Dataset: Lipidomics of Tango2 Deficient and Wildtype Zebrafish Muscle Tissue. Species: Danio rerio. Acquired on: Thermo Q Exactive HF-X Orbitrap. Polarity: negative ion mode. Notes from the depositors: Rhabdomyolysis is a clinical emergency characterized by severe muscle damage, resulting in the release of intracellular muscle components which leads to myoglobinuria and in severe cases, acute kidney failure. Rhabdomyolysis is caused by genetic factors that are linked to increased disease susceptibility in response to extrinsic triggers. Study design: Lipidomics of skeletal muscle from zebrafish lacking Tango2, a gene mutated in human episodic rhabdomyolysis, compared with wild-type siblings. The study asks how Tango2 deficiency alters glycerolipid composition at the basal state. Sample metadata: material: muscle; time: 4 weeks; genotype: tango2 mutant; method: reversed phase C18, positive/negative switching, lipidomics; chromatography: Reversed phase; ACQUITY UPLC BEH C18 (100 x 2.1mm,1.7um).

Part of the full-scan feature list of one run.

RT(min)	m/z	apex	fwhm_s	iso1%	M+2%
8.34	563.506	7.8e5	29	-	-
8.36	910.563	2.1e6	8	47	-
8.36	938.594	2.0e6	9	50	-
8.36	1750.110	1.6e6	7	134	69
8.36	832.551	1.2e6	5	-	-
8.36	830.538	9.1e5	7	-	-
8.36	1036.543	7.8e5	5	-	-
8.36	381.338	7.3e5	9	-	-
8.36	746.515	7.1e5	5	-	-
8.36	431.012	3.8e5	19	-	-
8.38	355.323	3.1e6	9	34	-
8.38	890.559	2.1e6	8	46	-
8.38	939.553	1.9e6	9	67	-
8.38	806.537	1.8e6	9	-	-
8.38	724.494	1.6e6	11	53	-
8.38	1756.066	8.6e5	9	119	-
8.38	805.489	7.4e5	17	-	-
8.38	1686.064	6.4e5	7	-	-
8.38	203.033	4.7e5	24	-	-
8.38	471.025	4.2e5	9	-	-
8.38	861.599	3.9e5	9	-	-
8.40	912.533	3.7e6	8	65	50
8.40	990.552	2.4e6	8	62	-
8.40	974.577	1.2e6	7	59	-
8.40	1792.099	1.0e6	4	-	-
8.40	1109.499	9.6e5	5	-	-
8.40	817.497	8.5e5	7	-	-
8.42	712.494	5.2e6	9	46	-
8.42	1662.059	5.0e6	7	133	73
8.42	1776.128	1.7e6	5	125	64
8.42	794.075	7.1e5	35	-	-
8.42	565.521	6.1e5	20	-	-
8.42	701.586	6.0e5	9	-	-
8.45	931.537	4.7e6	9	59	20
8.45	1726.111	1.6e6	12	106	-
8.45	1562.028	9.8e5	7	-	-
8.45	888.534	9.5e5	8	-	-
8.45	971.427	7.4e5	5	-	-
8.45	621.439	6.8e5	8	-	-
8.45	1075.077	5.5e5	10	-	-
